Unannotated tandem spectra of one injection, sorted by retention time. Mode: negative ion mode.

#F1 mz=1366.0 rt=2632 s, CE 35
1105.6 [16]; 1205.7 [100]

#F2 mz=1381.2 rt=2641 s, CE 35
1235.3 [100]; 1362.6 [33]

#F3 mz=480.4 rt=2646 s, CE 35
267.2 [25]; 280.9 [11]; 308.0 [9]; 325.3 [14]; 379.7 [31]; 409.3 [20]; 418.8 [8]; 433.7 [16]; 435.2 [100]; 437.2 [22]; 441.4 [10]; 443.8 [16]; 461.8 [24]; 462.9 [9]

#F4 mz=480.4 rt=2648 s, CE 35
278.8 [22]; 294.2 [23]; 367.2 [21]; 372.3 [20]; 419.0 [29]; 433.9 [100]; 435.6 [18]; 437.2 [19]; 444.2 [24]; 457.8 [57]; 459.3 [73]; 462.2 [47]; 463.1 [39]; 471.5 [43]

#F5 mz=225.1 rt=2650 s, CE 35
181.0 [4]; 207.1 [100]; 209.0 [11]

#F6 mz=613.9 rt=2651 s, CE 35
523.6 [30]; 546.7 [35]; 549.6 [33]; 551.3 [19]; 568.1 [87]; 570.3 [38]; 589.0 [91]; 596.2 [100]

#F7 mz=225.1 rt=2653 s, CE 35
181.0 [3]; 207.1 [100]; 208.9 [11]

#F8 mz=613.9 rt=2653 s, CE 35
313.1 [35]; 454.9 [17]; 480.1 [53]; 502.1 [14]; 506.9 [46]; 508.0 [40]; 537.6 [25]; 556.6 [15]; 568.1 [63]; 569.1 [20]; 570.2 [21]; 591.3 [15]; 595.1 [36]; 604.9 [100]

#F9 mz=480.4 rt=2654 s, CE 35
325.2 [23]; 335.1 [28]; 392.5 [25]; 408.5 [22]; 412.4 [33]; 418.2 [26]; 419.2 [17]; 433.8 [100]; 435.2 [87]; 436.3 [76]; 445.5 [49]; 453.5 [26]; 461.4 [69]; 462.1 [64]

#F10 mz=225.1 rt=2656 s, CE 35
180.8 [2]; 204.7 [1]; 207.1 [100]; 208.9 [14]

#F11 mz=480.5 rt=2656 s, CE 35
154.0 [25]; 356.1 [26]; 418.3 [41]; 433.7 [48]; 434.8 [90]; 436.7 [62]; 439.0 [38]; 444.0 [22]; 446.4 [22]; 448.7 [34]; 461.4 [65]; 462.2 [100]; 463.0 [53]; 464.1 [27]

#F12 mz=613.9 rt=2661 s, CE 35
417.1 [14]; 427.5 [28]; 525.5 [31]; 549.8 [16]; 550.9 [14]; 567.0 [48]; 567.8 [79]; 570.7 [30]; 577.4 [41]; 581.9 [100]; 591.5 [22]; 593.8 [14]; 597.8 [46]; 604.4 [20]

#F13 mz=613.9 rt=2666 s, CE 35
357.5 [31]; 387.2 [22]; 409.3 [72]; 470.3 [13]; 508.9 [14]; 536.8 [22]; 545.9 [18]; 551.8 [9]; 568.0 [100]; 581.3 [26]; 590.3 [34]; 591.0 [33]; 595.9 [18]; 613.8 [10]

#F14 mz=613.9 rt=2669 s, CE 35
355.1 [31]; 529.8 [37]; 546.2 [46]; 569.5 [33]; 585.7 [24]; 587.4 [22]; 595.6 [100]; 598.8 [21]

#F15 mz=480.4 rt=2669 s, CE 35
166.7 [35]; 297.3 [47]; 335.1 [81]; 408.1 [52]; 417.9 [35]; 435.2 [30]; 436.1 [64]; 437.1 [82]; 443.8 [35]; 445.1 [100]; 449.0 [35]; 460.2 [29]; 460.9 [31]; 461.9 [29]

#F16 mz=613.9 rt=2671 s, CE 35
328.9 [23]; 373.2 [44]; 433.0 [35]; 541.3 [100]; 567.6 [76]; 570.3 [44]; 584.1 [39]; 584.7 [27]; 595.0 [52]; 596.1 [83]; 599.9 [31]

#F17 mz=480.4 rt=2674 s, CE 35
247.5 [28]; 276.5 [25]; 283.1 [71]; 401.6 [43]; 412.1 [29]; 421.0 [48]; 435.2 [73]; 436.8 [27]; 444.1 [63]; 462.6 [68]; 463.3 [70]; 465.2 [50]; 471.2 [100]; 480.7 [99]

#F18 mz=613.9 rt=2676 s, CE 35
330.1 [14]; 337.9 [9]; 370.1 [11]; 478.2 [17]; 491.9 [13]; 514.0 [18]; 529.8 [25]; 539.5 [10]; 547.8 [14]; 553.5 [17]; 554.3 [11]; 567.7 [100]; 574.0 [12]; 593.7 [23]

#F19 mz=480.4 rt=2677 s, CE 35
213.2 [85]; 279.0 [24]; 334.4 [32]; 337.3 [58]; 382.9 [35]; 384.7 [32]; 401.4 [23]; 433.9 [36]; 434.9 [47]; 436.1 [64]; 439.3 [21]; 453.9 [26]; 461.8 [100]; 463.2 [22]

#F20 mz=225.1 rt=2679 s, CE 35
207.1 [100]; 209.1 [8]

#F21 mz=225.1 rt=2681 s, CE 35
205.3 [1]; 207.1 [100]; 209.0 [7]

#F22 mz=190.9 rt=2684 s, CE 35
146.9 [100]; 173.1 [1]

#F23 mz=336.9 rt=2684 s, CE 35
102.8 [2]; 146.9 [7]; 191.0 [100]; 262.9 [4]; 275.4 [1]; 279.6 [1]; 290.1 [3]; 291.0 [4]; 292.9 [93]; 305.2 [1]; 315.0 [2]; 319.0 [13]; 321.2 [2]; 337.2 [6]

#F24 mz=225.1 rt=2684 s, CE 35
181.0 [3]; 207.1 [100]; 209.0 [8]

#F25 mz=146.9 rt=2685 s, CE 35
102.9 [100]

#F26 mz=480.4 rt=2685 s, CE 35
335.2 [34]; 338.0 [20]; 350.0 [16]; 383.5 [28]; 405.2 [20]; 406.8 [20]; 420.0 [24]; 421.4 [62]; 433.9 [50]; 434.9 [66]; 436.8 [21]; 461.9 [85]; 462.7 [100]; 471.3 [18]

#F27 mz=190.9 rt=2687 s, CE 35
146.9 [100]; 173.1 [1]

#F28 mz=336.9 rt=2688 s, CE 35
146.8 [25]; 191.0 [100]; 262.9 [5]; 290.7 [3]; 291.3 [4]; 292.8 [99]; 293.7 [1]; 295.0 [2]; 296.0 [1]; 309.1 [2]; 317.1 [5]; 319.1 [12]; 321.2 [2]; 337.1 [4]

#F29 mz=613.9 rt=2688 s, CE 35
426.6 [30]; 430.9 [22]; 440.2 [16]; 442.0 [45]; 521.9 [45]; 546.0 [16]; 552.1 [82]; 558.8 [34]; 563.3 [51]; 567.3 [54]; 568.5 [100]; 578.0 [18]; 604.7 [16]

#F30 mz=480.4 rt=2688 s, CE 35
219.2 [20]; 288.9 [18]; 334.8 [51]; 393.3 [17]; 396.2 [21]; 419.4 [22]; 421.2 [31]; 434.0 [100]; 436.2 [38]; 443.8 [16]; 456.0 [36]; 461.4 [48]; 463.1 [28]; 471.1 [31]

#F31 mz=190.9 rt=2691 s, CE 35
102.8 [2]; 146.9 [100]; 171.0 [1]; 173.0 [3]; 191.3 [1]

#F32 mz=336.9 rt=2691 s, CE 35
146.8 [10]; 190.8 [100]; 263.1 [15]; 275.1 [5]; 290.2 [20]; 291.0 [20]; 293.0 [97]; 301.2 [11]; 314.9 [13]; 317.0 [7]; 317.9 [18]; 319.3 [19]; 327.6 [6]; 337.3 [15]

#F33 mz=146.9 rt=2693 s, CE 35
100.9 [1]; 102.9 [100]

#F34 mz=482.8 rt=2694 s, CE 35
191.0 [4]; 222.2 [2]; 247.3 [2]; 292.9 [4]; 321.0 [2]; 334.2 [4]; 336.8 [100]; 408.4 [2]; 414.8 [3]; 420.5 [3]; 436.8 [23]; 439.1 [8]; 464.0 [4]; 465.0 [2]

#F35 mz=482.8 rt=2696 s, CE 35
297.9 [2]; 334.9 [6]; 336.8 [100]; 392.8 [4]; 436.0 [6]; 436.9 [6]; 437.9 [3]; 438.8 [12]; 452.8 [2]; 462.3 [2]; 464.3 [8]; 465.0 [4]; 473.3 [3]; 483.0 [2]

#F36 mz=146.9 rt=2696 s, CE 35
102.9 [100]

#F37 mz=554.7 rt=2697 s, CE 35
364.7 [7]; 408.9 [27]; 420.9 [3]; 430.5 [2]; 466.4 [5]; 470.7 [3]; 480.8 [100]; 492.6 [2]; 498.5 [18]; 499.4 [3]; 508.8 [11]; 510.0 [9]; 510.9 [11]; 536.6 [7]

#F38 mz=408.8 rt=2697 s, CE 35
283.2 [4]; 306.3 [3]; 310.3 [4]; 318.3 [3]; 334.8 [5]; 340.8 [8]; 362.3 [4]; 363.1 [17]; 364.9 [100]; 379.5 [3]; 380.4 [4]; 390.1 [9]; 391.2 [8]; 409.1 [3]

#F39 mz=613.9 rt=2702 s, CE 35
287.1 [19]; 385.2 [17]; 522.2 [22]; 532.8 [9]; 552.7 [13]; 568.2 [100]; 585.3 [8]; 595.9 [32]

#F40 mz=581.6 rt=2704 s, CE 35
331.2 [22]; 352.9 [19]; 407.0 [41]; 460.9 [31]; 492.0 [31]; 497.9 [24]; 501.5 [22]; 512.9 [37]; 522.6 [52]; 534.3 [28]; 537.8 [100]; 538.5 [21]; 561.4 [57]; 567.2 [50]

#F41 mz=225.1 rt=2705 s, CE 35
180.9 [2]; 207.0 [100]; 208.9 [6]

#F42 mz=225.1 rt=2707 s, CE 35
181.0 [4]; 207.1 [100]; 209.0 [6]

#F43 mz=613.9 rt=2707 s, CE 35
393.3 [12]; 529.8 [16]; 549.4 [22]; 555.8 [61]; 567.8 [100]; 590.7 [12]; 594.0 [31]; 596.0 [67]; 603.9 [22]

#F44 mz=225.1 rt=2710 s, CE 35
181.1 [4]; 207.0 [100]; 209.2 [5]

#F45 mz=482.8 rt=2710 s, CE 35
336.8 [100]; 368.1 [11]; 386.6 [16]; 402.5 [11]; 414.9 [21]; 420.9 [19]; 424.2 [11]; 436.5 [26]; 437.2 [31]; 438.9 [38]; 440.0 [34]; 464.6 [20]; 465.6 [20]; 474.6 [10]

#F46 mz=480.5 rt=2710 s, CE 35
146.6 [21]; 258.3 [17]; 281.2 [23]; 364.1 [30]; 366.2 [17]; 399.2 [32]; 434.1 [49]; 435.1 [100]; 435.9 [20]; 436.9 [32]; 462.1 [51]; 462.9 [28]; 466.0 [14]; 470.9 [77]

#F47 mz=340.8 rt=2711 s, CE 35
250.8 [8]; 251.9 [3]; 273.1 [5]; 278.1 [3]; 295.0 [57]; 296.2 [23]; 296.9 [100]; 298.8 [5]; 299.8 [4]; 303.9 [4]; 305.2 [10]; 312.8 [19]; 322.8 [35]; 341.0 [4]

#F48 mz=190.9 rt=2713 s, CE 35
146.9 [100]; 148.9 [2]; 163.0 [1]; 173.0 [4]

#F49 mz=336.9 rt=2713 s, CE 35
190.8 [82]; 238.1 [9]; 241.2 [12]; 262.6 [10]; 277.1 [13]; 279.2 [6]; 290.1 [20]; 291.0 [30]; 293.0 [100]; 295.5 [13]; 299.0 [9]; 315.9 [6]; 317.0 [13]; 318.4 [15]

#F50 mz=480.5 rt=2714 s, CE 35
225.0 [41]; 332.0 [26]; 349.2 [35]; 371.9 [38]; 384.9 [32]; 388.6 [33]; 392.2 [33]; 393.1 [26]; 434.1 [70]; 435.2 [92]; 436.4 [32]; 443.8 [26]; 461.8 [49]; 462.9 [100]

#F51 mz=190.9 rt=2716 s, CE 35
146.9 [100]; 173.1 [3]

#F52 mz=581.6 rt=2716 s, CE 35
278.9 [12]; 326.1 [14]; 435.9 [27]; 491.0 [8]; 501.3 [9]; 513.1 [42]; 519.7 [13]; 533.3 [18]; 535.1 [100]; 536.1 [10]; 537.9 [46]; 547.4 [24]; 563.0 [14]; 572.4 [26]

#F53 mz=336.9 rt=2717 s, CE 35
146.6 [10]; 181.0 [8]; 190.9 [93]; 207.0 [12]; 249.3 [10]; 265.2 [10]; 274.2 [9]; 289.2 [13]; 291.1 [37]; 292.9 [100]; 317.2 [14]; 318.3 [10]; 319.0 [60]; 321.2 [23]

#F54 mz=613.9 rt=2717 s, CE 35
367.1 [34]; 377.3 [48]; 422.5 [43]; 505.4 [87]; 528.1 [43]; 554.2 [24]; 568.0 [100]; 569.2 [70]; 590.7 [97]; 594.2 [45]; 596.4 [47]

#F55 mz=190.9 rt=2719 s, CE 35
146.9 [100]; 171.0 [2]; 171.7 [1]; 173.1 [3]

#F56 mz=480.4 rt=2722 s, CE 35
162.9 [62]; 284.9 [47]; 313.2 [68]; 334.7 [33]; 387.2 [52]; 395.4 [57]; 407.0 [52]; 419.4 [61]; 434.0 [47]; 435.3 [87]; 436.0 [100]; 444.2 [38]; 462.0 [92]; 462.9 [60]

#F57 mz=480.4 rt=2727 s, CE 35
281.2 [22]; 348.1 [49]; 381.2 [25]; 390.0 [35]; 433.9 [100]; 435.0 [85]; 435.6 [15]; 439.8 [40]; 446.4 [30]; 447.7 [44]; 452.9 [21]; 462.4 [50]; 463.2 [33]; 480.6 [64]

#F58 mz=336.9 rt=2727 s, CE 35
146.8 [9]; 187.0 [4]; 190.9 [100]; 246.2 [4]; 249.2 [13]; 252.5 [5]; 289.0 [5]; 290.2 [5]; 291.2 [13]; 292.4 [21]; 293.1 [69]; 296.1 [5]; 318.6 [8]; 319.3 [6]

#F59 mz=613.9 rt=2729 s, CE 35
267.1 [32]; 440.1 [33]; 467.9 [55]; 471.4 [39]; 482.0 [100]; 498.4 [59]; 538.5 [72]; 544.4 [29]; 550.8 [52]; 570.1 [32]; 572.2 [39]; 581.8 [95]; 595.2 [29]; 596.0 [90]

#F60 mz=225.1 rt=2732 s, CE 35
180.9 [3]; 207.0 [100]; 209.0 [4]

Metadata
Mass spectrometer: LTQ-FT (Thermo Fisher Scientific)
This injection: blank or medium control
Project: LC-MS analysis of parsley
Accession: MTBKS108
